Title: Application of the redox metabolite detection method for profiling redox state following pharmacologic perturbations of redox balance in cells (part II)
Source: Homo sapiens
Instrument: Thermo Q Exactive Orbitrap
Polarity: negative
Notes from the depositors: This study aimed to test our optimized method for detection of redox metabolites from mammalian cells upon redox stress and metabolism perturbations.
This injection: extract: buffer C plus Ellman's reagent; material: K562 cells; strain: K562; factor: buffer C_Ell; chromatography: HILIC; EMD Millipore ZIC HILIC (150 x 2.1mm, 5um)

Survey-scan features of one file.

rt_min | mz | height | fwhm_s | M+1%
2.92 | 188.093 | 5.2e5 | 19 | 11
2.92 | 188.986 | 4.5e5 | 9 | -
2.92 | 178.984 | 3.1e5 | 28 | -
2.92 | 148.988 | 1.6e5 | 26 | -
2.92 | 188.940 | 1.5e5 | 52 | -
2.92 | 423.124 | 1.2e5 | 23 | -
2.92 | 149.992 | 1.1e5 | 50 | -
2.92 | 192.013 | 6.7e4 | 19 | -
2.92 | 125.025 | 6.6e4 | 15 | -
2.92 | 182.010 | 6.6e4 | 22 | -
2.96 | 134.061 | 4.4e5 | 15 | -
2.96 | 150.002 | 2.6e5 | 69 | -
2.96 | 200.033 | 1.5e5 | 15 | -
2.96 | 133.087 | 1.2e5 | 9 | -
2.96 | 273.092 | 1.0e5 | 14 | -
2.96 | 97.983 | 9.0e4 | 43 | -
2.96 | 137.036 | 8.4e4 | 43 | -
2.96 | 96.978 | 7.7e4 | 50 | -
2.96 | 224.987 | 7.1e4 | 14 | -
2.96 | 105.022 | 6.6e4 | 35 | -
2.96 | 255.114 | 5.7e4 | 9 | -
2.98 | 465.073 | 1.2e5 | 12 | 34
2.99 | 125.036 | 3.0e5 | 13 | -
2.99 | 397.948 | 3.0e5 | 15 | -
2.99 | 179.992 | 2.8e5 | 60 | -
2.99 | 179.000 | 2.6e5 | 19 | -
2.99 | 284.957 | 1.9e5 | 47 | -
2.99 | 76.970 | 1.9e5 | 88 | -
2.99 | 180.996 | 1.5e5 | 63 | -
2.99 | 223.029 | 1.2e5 | 7 | -
2.99 | 275.104 | 1.2e5 | 13 | -
2.99 | 449.970 | 1.2e5 | 36 | -
2.99 | 167.989 | 1.0e5 | 15 | -
2.99 | 144.046 | 9.7e4 | 13 | -
2.99 | 424.023 | 8.7e4 | 13 | -
2.99 | 172.041 | 7.6e4 | 11 | -
2.99 | 113.036 | 7.3e4 | 9 | -
2.99 | 91.177 | 6.0e4 | 24 | -
2.99 | 240.026 | 5.6e4 | 11 | -
2.99 | 806.561 | 5.6e4 | 11 | -
3.03 | 188.035 | 2.2e5 | 13 | -
3.03 | 171.066 | 1.0e5 | 32 | -
3.03 | 442.933 | 1.0e5 | 14 | 10
3.03 | 275.980 | 8.4e4 | 12 | -
3.03 | 111.020 | 8.3e4 | 13 | -
3.03 | 255.051 | 7.6e4 | 10 | -
3.03 | 335.017 | 6.9e4 | 9 | -
3.05 | 328.152 | 2.3e5 | 17 | 24
3.07 | 366.970 | 5.9e5 | 14 | -
3.07 | 165.078 | 1.7e5 | 11 | -
3.07 | 469.957 | 1.2e5 | 38 | -
3.07 | 157.051 | 6.8e4 | 28 | -
3.07 | 315.079 | 5.6e4 | 11 | -
3.07 | 223.134 | 5.6e4 | 6 | -
3.10 | 176.021 | 7.9e5 | 9 | -
3.10 | 189.068 | 2.3e5 | 26 | -
3.10 | 130.931 | 1.3e5 | 19 | -
3.10 | 123.902 | 9.9e4 | 17 | -
3.10 | 143.916 | 9.6e4 | 24 | -
3.10 | 236.125 | 7.6e4 | 13 | -
3.10 | 320.881 | 7.5e4 | 6 | -
3.10 | 116.072 | 6.2e4 | 13 | -
3.10 | 245.093 | 5.8e4 | 12 | -
3.14 | 105.936 | 1.7e5 | 24 | -
3.14 | 415.008 | 1.6e5 | 21 | -
3.14 | 365.082 | 1.2e5 | 10 | -
3.14 | 155.108 | 7.4e4 | 22 | -
3.14 | 222.971 | 7.1e4 | 11 | -
3.14 | 213.186 | 7.0e4 | 22 | -
3.14 | 480.996 | 6.7e4 | 11 | -
3.14 | 687.206 | 6.4e4 | 29 | 40
3.14 | 107.934 | 6.2e4 | 11 | -
3.14 | 244.156 | 5.9e4 | 11 | -
3.14 | 322.878 | 5.6e4 | 6 | -
3.16 | 599.021 | 2.1e5 | 15 | 41
3.17 | 91.022 | 1.0e6 | 24 | -
3.17 | 117.056 | 7.1e5 | 26 | 6
3.17 | 342.599 | 2.6e5 | 21 | 22
3.17 | 178.985 | 2.5e5 | 11 | -
3.17 | 123.009 | 1.3e5 | 9 | -
3.17 | 198.990 | 1.2e5 | 19 | -
3.17 | 220.147 | 1.0e5 | 9 | -
3.17 | 103.999 | 8.0e4 | 54 | -
3.17 | 122.025 | 7.4e4 | 24 | -
3.17 | 88.264 | 5.8e4 | 11 | -
3.21 | 375.032 | 7.3e5 | 13 | 20
3.21 | 685.205 | 4.2e5 | 45 | 43
3.21 | 127.030 | 3.1e5 | 11 | -
3.21 | 382.974 | 2.7e5 | 22 | 19
3.21 | 176.523 | 2.6e5 | 15 | -
3.21 | 178.984 | 2.5e5 | 17 | -
3.21 | 290.980 | 2.2e5 | 18 | 6
3.21 | 288.109 | 2.1e5 | 14 | 5
3.21 | 122.968 | 1.9e5 | 60 | -
3.21 | 729.091 | 1.7e5 | 11 | -
3.21 | 153.992 | 1.6e5 | 13 | -
3.21 | 379.144 | 9.5e4 | 19 | -
3.21 | 834.952 | 9.5e4 | 9 | -
3.21 | 102.056 | 7.7e4 | 19 | -
3.21 | 310.997 | 7.0e4 | 6 | -
3.21 | 370.930 | 6.7e4 | 13 | -
3.21 | 458.936 | 6.5e4 | 6 | -
3.21 | 533.993 | 6.2e4 | 9 | -
3.21 | 520.884 | 6.1e4 | 9 | -
3.21 | 249.150 | 5.9e4 | 17 | -
3.23 | 415.024 | 2.0e5 | 13 | 20
3.23 | 639.199 | 7.5e4 | 30 | -
3.25 | 176.039 | 9.9e5 | 17 | -
3.25 | 342.097 | 6.3e5 | 37 | 9
3.25 | 378.989 | 2.6e5 | 13 | 17
3.25 | 85.030 | 1.9e5 | 39 | -
3.25 | 267.124 | 1.9e5 | 27 | -
3.25 | 134.895 | 1.4e5 | 17 | -
3.25 | 151.981 | 1.2e5 | 30 | -
3.25 | 807.600 | 1.2e5 | 9 | -
3.25 | 319.598 | 1.0e5 | 15 | -
3.25 | 181.051 | 1.0e5 | 9 | -
3.25 | 220.019 | 8.6e4 | 14 | -
3.25 | 90.971 | 8.1e4 | 28 | -
3.25 | 130.051 | 7.6e4 | 67 | -
3.25 | 391.005 | 7.0e4 | 16 | -
3.28 | 152.971 | 9.7e5 | 32 | -
3.28 | 322.908 | 8.2e5 | 26 | 19
3.28 | 151.964 | 6.9e5 | 32 | -
3.28 | 448.966 | 6.2e5 | 51 | -
3.28 | 396.999 | 5.6e5 | 21 | 19
3.28 | 128.035 | 4.8e5 | 32 | -
3.28 | 392.987 | 4.5e5 | 17 | -
3.28 | 216.933 | 3.4e5 | 24 | -
3.28 | 168.966 | 2.8e5 | 32 | -
3.28 | 462.899 | 2.6e5 | 16 | 30
3.28 | 179.001 | 2.3e5 | 11 | -
3.28 | 144.067 | 2.2e5 | 15 | -
3.28 | 211.061 | 1.7e5 | 11 | -
3.28 | 177.997 | 1.4e5 | 13 | -
3.28 | 383.966 | 1.3e5 | 17 | -
3.28 | 147.030 | 1.2e5 | 32 | -
3.28 | 239.060 | 9.8e4 | 40 | -
3.28 | 162.993 | 9.1e4 | 60 | -
3.28 | 354.963 | 5.7e4 | 11 | -
3.30 | 480.892 | 2.9e5 | 17 | 21
3.30 | 414.920 | 1.0e5 | 14 | -
3.32 | 458.876 | 1.4e5 | 17 | -
3.32 | 262.919 | 1.0e5 | 19 | -
3.32 | 458.883 | 9.6e4 | 11 | -
3.32 | 187.098 | 8.9e4 | 13 | -
3.32 | 267.233 | 6.0e4 | 6 | -
3.35 | 224.978 | 4.4e5 | 57 | -
3.35 | 204.981 | 3.3e5 | 11 | -
3.35 | 575.093 | 1.8e5 | 5 | 28
3.35 | 242.013 | 1.6e5 | 11 | -
3.35 | 363.109 | 1.6e5 | 17 | 10
3.35 | 133.058 | 1.2e5 | 28 | -
3.35 | 117.929 | 1.1e5 | 9 | -
3.35 | 101.024 | 1.1e5 | 34 | -
3.35 | 265.148 | 1.1e5 | 14 | -
3.35 | 373.085 | 1.1e5 | 14 | -
3.35 | 166.985 | 9.1e4 | 15 | -
3.35 | 393.990 | 8.0e4 | 15 | -
3.35 | 130.087 | 7.7e4 | 9 | -
3.35 | 161.046 | 7.6e4 | 13 | -
3.35 | 371.067 | 7.6e4 | 13 | -
3.35 | 320.102 | 7.3e4 | 6 | -
3.35 | 257.031 | 6.7e4 | 6 | -
3.35 | 308.981 | 6.4e4 | 9 | -
3.35 | 232.119 | 5.8e4 | 9 | -
3.37 | 694.895 | 6.0e4 | 11 | -
3.39 | 260.923 | 5.9e5 | 18 | -
3.39 | 100.986 | 4.0e5 | 97 | -
3.39 | 133.042 | 1.5e5 | 13 | -
3.39 | 202.963 | 1.3e5 | 6 | -
3.39 | 273.125 | 1.3e5 | 5 | -
3.39 | 309.959 | 1.2e5 | 11 | -
3.39 | 161.009 | 1.1e5 | 9 | -
3.39 | 248.974 | 6.7e4 | 6 | -
3.41 | 672.911 | 1.0e5 | 15 | -
3.41 | 465.901 | 6.9e4 | 11 | -
3.43 | 124.991 | 1.0e6 | 9 | -
3.43 | 398.953 | 7.6e5 | 20 | 16
3.43 | 367.971 | 6.8e5 | 18 | -
3.43 | 229.135 | 5.8e5 | 24 | 18
3.43 | 150.986 | 4.2e5 | 17 | -
3.43 | 167.989 | 3.6e5 | 17 | -
3.43 | 267.091 | 2.9e5 | 20 | -
3.43 | 169.098 | 2.7e5 | 88 | -
3.43 | 558.836 | 2.3e5 | 18 | -
3.43 | 117.019 | 2.2e5 | 22 | -
3.43 | 167.994 | 2.0e5 | 11 | -
3.43 | 99.009 | 1.2e5 | 84 | -
3.43 | 321.985 | 9.4e4 | 11 | -
3.43 | 413.960 | 9.2e4 | 5 | -
3.43 | 223.980 | 7.6e4 | 5 | -
3.44 | 250.145 | 8.4e4 | 19 | -
3.46 | 89.024 | 3.9e5 | 93 | -
3.46 | 307.961 | 2.6e5 | 18 | -
3.46 | 200.966 | 2.4e5 | 19 | -
3.46 | 105.022 | 2.0e5 | 11 | -
3.46 | 352.106 | 1.9e5 | 25 | -
3.46 | 412.967 | 1.8e5 | 5 | -
3.46 | 488.912 | 1.6e5 | 13 | -
3.46 | 93.035 | 1.6e5 | 88 | -
3.46 | 294.969 | 1.2e5 | 6 | -
3.50 | 255.089 | 6.2e5 | 16 | 7
3.50 | 412.956 | 6.1e5 | 18 | -
3.50 | 552.936 | 4.4e5 | 7 | -
3.50 | 527.865 | 3.9e5 | 25 | -
3.50 | 404.930 | 3.7e5 | 25 | -
3.50 | 367.981 | 1.7e5 | 16 | -
3.50 | 422.231 | 1.6e5 | 9 | -
3.50 | 242.176 | 1.4e5 | 6 | -
3.50 | 464.894 | 1.3e5 | 9 | -
3.50 | 450.916 | 1.1e5 | 13 | -
3.50 | 322.981 | 1.1e5 | 17 | -
3.52 | 427.915 | 1.2e5 | 9 | -
3.53 | 351.103 | 8.7e5 | 31 | -
3.57 | 143.108 | 8.5e5 | 56 | -
3.57 | 184.969 | 7.2e5 | 9 | -
3.57 | 229.130 | 4.1e5 | 6 | -
3.57 | 449.923 | 3.6e5 | 8 | -
3.57 | 319.599 | 1.5e5 | 6 | -
3.57 | 427.027 | 1.3e5 | 9 | -
3.59 | 426.840 | 2.1e5 | 11 | -
3.60 | 855.891 | 1.0e6 | 19 | -
3.60 | 194.011 | 8.3e5 | 82 | -
3.60 | 113.960 | 7.9e5 | 26 | -
3.60 | 150.056 | 7.3e5 | 13 | -
3.60 | 152.982 | 7.0e5 | 15 | -
3.60 | 290.957 | 6.6e5 | 20 | -
3.60 | 140.971 | 3.9e5 | 13 | -
3.60 | 431.932 | 3.9e5 | 17 | -
3.60 | 341.957 | 2.7e5 | 9 | -
3.60 | 262.962 | 2.7e5 | 6 | -
3.60 | 340.963 | 2.3e5 | 11 | -
3.60 | 169.008 | 1.7e5 | 11 | -
3.60 | 258.977 | 1.6e5 | 13 | -
3.62 | 638.028 | 1.1e5 | 17 | -
3.64 | 155.963 | 1.0e6 | 21 | -
3.64 | 856.885 | 9.0e5 | 17 | -
3.64 | 136.994 | 6.7e5 | 80 | -
3.64 | 898.850 | 5.2e5 | 9 | -
3.64 | 111.986 | 4.1e5 | 17 | -
3.64 | 166.051 | 3.5e5 | 17 | -
3.64 | 230.962 | 2.4e5 | 11 | -
3.64 | 426.710 | 2.1e5 | 5 | -
3.66 | 384.944 | 4.1e5 | 18 | -
3.67 | 141.955 | 7.7e5 | 21 | -
3.67 | 106.736 | 6.7e5 | 21 | -
3.67 | 427.037 | 3.1e5 | 4 | -
3.67 | 528.859 | 2.2e5 | 18 | -
3.67 | 260.003 | 1.4e5 | 9 | -
3.69 | 336.328 | 1.6e5 | 20 | -
3.71 | 153.989 | 9.4e5 | 11 | -
3.71 | 109.983 | 9.3e5 | 21 | -
3.71 | 92.014 | 8.2e5 | 23 | -
3.71 | 153.007 | 7.7e5 | 23 | -
3.71 | 108.995 | 7.6e5 | 21 | -
3.71 | 152.994 | 5.9e5 | 11 | -
3.71 | 108.975 | 5.8e5 | 21 | -
3.71 | 155.988 | 5.4e5 | 15 | -
3.71 | 200.956 | 4.2e5 | 17 | -
3.71 | 80.980 | 3.8e5 | 19 | -
3.71 | 92.998 | 3.8e5 | 15 | -
3.71 | 366.971 | 2.5e5 | 8 | -
3.71 | 253.217 | 2.4e5 | 4 | -
3.71 | 263.955 | 2.3e5 | 13 | -
3.71 | 269.249 | 1.6e5 | 6 | -
3.74 | 426.899 | 8.9e5 | 19 | -
3.74 | 291.950 | 6.2e5 | 17 | -
3.74 | 335.947 | 5.7e5 | 15 | -
3.74 | 127.968 | 3.7e5 | 21 | -
3.74 | 426.702 | 3.5e5 | 6 | -
3.74 | 295.964 | 3.5e5 | 17 | -
3.74 | 342.599 | 2.6e5 | 6 | -
3.74 | 231.955 | 2.3e5 | 15 | -
3.78 | 844.898 | 1.0e6 | 13 | -
3.78 | 184.970 | 8.7e5 | 8 | -
3.82 | 95.014 | 5.3e5 | 23 | -
3.83 | 395.054 | 3.3e5 | 6 | -
3.85 | 152.983 | 9.4e5 | 23 | -
3.85 | 372.958 | 3.8e5 | 6 | -
3.89 | 395.177 | 9.9e5 | 4 | -
3.89 | 258.093 | 9.4e5 | 4 | -
3.89 | 290.105 | 4.7e5 | 12 | -
3.96 | 395.174 | 8.4e5 | 5 | -
3.98 | 262.977 | 3.7e5 | 8 | -
4.05 | 395.941 | 7.7e5 | 15 | -
4.29 | 258.497 | 3.5e5 | 8 | -
4.61 | 396.040 | 5.8e5 | 17 | -
4.72 | 305.978 | 4.5e5 | 13 | -
4.73 | 258.548 | 8.8e5 | 37 | -
4.77 | 262.977 | 1.0e6 | 7 | -
4.79 | 685.204 | 5.4e5 | 6 | -
4.81 | 382.965 | 9.1e5 | 9 | -
4.81 | 257.944 | 6.6e5 | 7 | -
4.84 | 394.758 | 7.6e5 | 7 | -
4.88 | 814.923 | 8.5e5 | 23 | -
4.88 | 395.023 | 5.9e5 | 9 | -
4.88 | 395.031 | 4.8e5 | 7 | -
4.88 | 322.989 | 4.7e5 | 13 | -
4.88 | 141.985 | 4.4e5 | 8 | -
4.91 | 394.923 | 1.0e6 | 9 | -
4.91 | 255.233 | 9.4e5 | 78 | -
4.91 | 144.067 | 7.1e5 | 11 | -
4.91 | 395.180 | 5.7e5 | 11 | -
4.91 | 396.934 | 5.5e5 | 9 | -
4.95 | 325.185 | 6.3e5 | 21 | -
4.95 | 563.987 | 3.6e5 | 9 | -
4.98 | 235.121 | 4.3e5 | 4 | -
4.98 | 352.982 | 3.4e5 | 9 | -
5.00 | 395.016 | 3.2e5 | 9 | -
5.02 | 478.927 | 7.2e5 | 9 | -
5.02 | 82.954 | 4.5e5 | 9 | -
5.02 | 212.018 | 3.5e5 | 9 | -
5.02 | 282.253 | 3.4e5 | 6 | -
5.02 | 592.002 | 3.1e5 | 11 | -
5.02 | 395.047 | 3.0e5 | 9 | -
5.02 | 231.012 | 2.9e5 | 16 | -
5.02 | 257.868 | 2.5e5 | 13 | -
5.04 | 277.018 | 4.8e5 | 11 | -
5.05 | 270.043 | 5.8e5 | 20 | -
5.05 | 182.054 | 5.2e5 | 9 | -
5.05 | 283.264 | 4.7e5 | 35 | -
5.05 | 230.019 | 4.1e5 | 7 | -
5.05 | 306.967 | 3.8e5 | 6 | -
5.05 | 606.054 | 2.2e5 | 17 | -
5.07 | 428.933 | 2.1e5 | 13 | -
5.09 | 446.955 | 5.9e5 | 10 | -
5.09 | 81.046 | 5.5e5 | 38 | -
5.09 | 278.012 | 4.7e5 | 23 | -
5.09 | 395.054 | 3.9e5 | 10 | -
5.09 | 247.011 | 3.2e5 | 28 | -
5.09 | 297.153 | 2.7e5 | 5 | -
5.09 | 233.155 | 2.6e5 | 6 | -
5.09 | 394.872 | 1.8e5 | 4 | -
5.09 | 84.443 | 1.8e5 | 9 | -
5.12 | 128.035 | 1.1e6 | 28 | -
5.12 | 129.019 | 9.7e5 | 23 | -
5.12 | 84.331 | 4.3e5 | 32 | -
5.12 | 122.001 | 3.4e5 | 21 | -
5.12 | 448.951 | 2.0e5 | 9 | -
5.12 | 336.021 | 1.8e5 | 11 | -
5.14 | 395.031 | 9.7e4 | 9 | -
5.16 | 103.040 | 8.8e5 | 15 | -
5.16 | 196.041 | 6.9e5 | 23 | -
5.16 | 157.124 | 6.8e5 | 220 | -
5.16 | 91.040 | 5.2e5 | 15 | -
5.16 | 84.333 | 5.2e5 | 30 | -
5.16 | 214.010 | 4.4e5 | 15 | -
5.16 | 274.998 | 4.3e5 | 25 | -
5.16 | 834.906 | 4.2e5 | 23 | -
5.16 | 320.007 | 3.8e5 | 9 | -
5.16 | 123.009 | 3.8e5 | 15 | -
5.16 | 199.023 | 3.6e5 | 13 | -
5.16 | 228.001 | 3.5e5 | 13 | -
5.16 | 226.084 | 3.1e5 | 6 | -
5.16 | 394.885 | 3.1e5 | 9 | -
5.16 | 261.010 | 2.1e5 | 6 | -
5.16 | 495.894 | 1.7e5 | 13 | -
5.20 | 230.019 | 3.3e5 | 18 | -
5.20 | 228.025 | 3.0e5 | 9 | -
5.20 | 394.909 | 1.8e5 | 9 | -
5.20 | 248.003 | 1.1e5 | 4 | -
5.23 | 187.023 | 4.4e5 | 26 | -
5.23 | 316.040 | 3.9e5 | 23 | -
5.23 | 80.965 | 3.6e5 | 56 | -
5.23 | 290.013 | 3.6e5 | 16 | -
5.23 | 199.171 | 3.1e5 | 199 | -
5.23 | 87.045 | 2.4e5 | 17 | -
5.23 | 272.999 | 1.9e5 | 6 | -
5.23 | 271.035 | 1.9e5 | 9 | -
5.23 | 241.218 | 1.8e5 | 4 | -
5.23 | 264.161 | 1.6e5 | 6 | -
5.23 | 306.967 | 1.4e5 | 9 | -
5.27 | 459.328 | 9.9e4 | 15 | -
5.27 | 689.189 | 8.3e4 | 13 | -
5.29 | 362.975 | 1.3e5 | 15 | -
5.30 | 780.953 | 8.7e5 | 30 | -
5.30 | 130.082 | 6.7e5 | 6 | -
5.30 | 586.994 | 6.6e5 | 33 | -
5.30 | 339.201 | 3.3e5 | 55 | -
5.30 | 593.978 | 3.2e5 | 24 | 60
5.30 | 342.097 | 2.6e5 | 7 | -
5.30 | 80.779 | 2.4e5 | 26 | -
5.30 | 366.003 | 1.7e5 | 6 | -
5.30 | 561.990 | 1.6e5 | 9 | -
5.30 | 261.010 | 1.5e5 | 6 | -
5.30 | 108.004 | 1.3e5 | 11 | -
5.30 | 312.173 | 1.1e5 | 11 | -
5.30 | 460.971 | 9.5e4 | 15 | -
5.30 | 308.116 | 6.9e4 | 6 | -
5.32 | 427.941 | 1.2e5 | 9 | -
5.34 | 130.092 | 7.8e5 | 9 | -
5.34 | 462.919 | 5.0e5 | 28 | 44
5.34 | 80.780 | 3.0e5 | 23 | -
5.34 | 130.127 | 1.9e5 | 11 | -
5.34 | 84.444 | 1.7e5 | 13 | -
5.34 | 277.944 | 8.1e4 | 9 | -
5.34 | 395.059 | 8.0e4 | 9 | -
5.36 | 395.941 | 7.0e4 | 9 | -
5.37 | 555.022 | 6.3e5 | 19 | 30
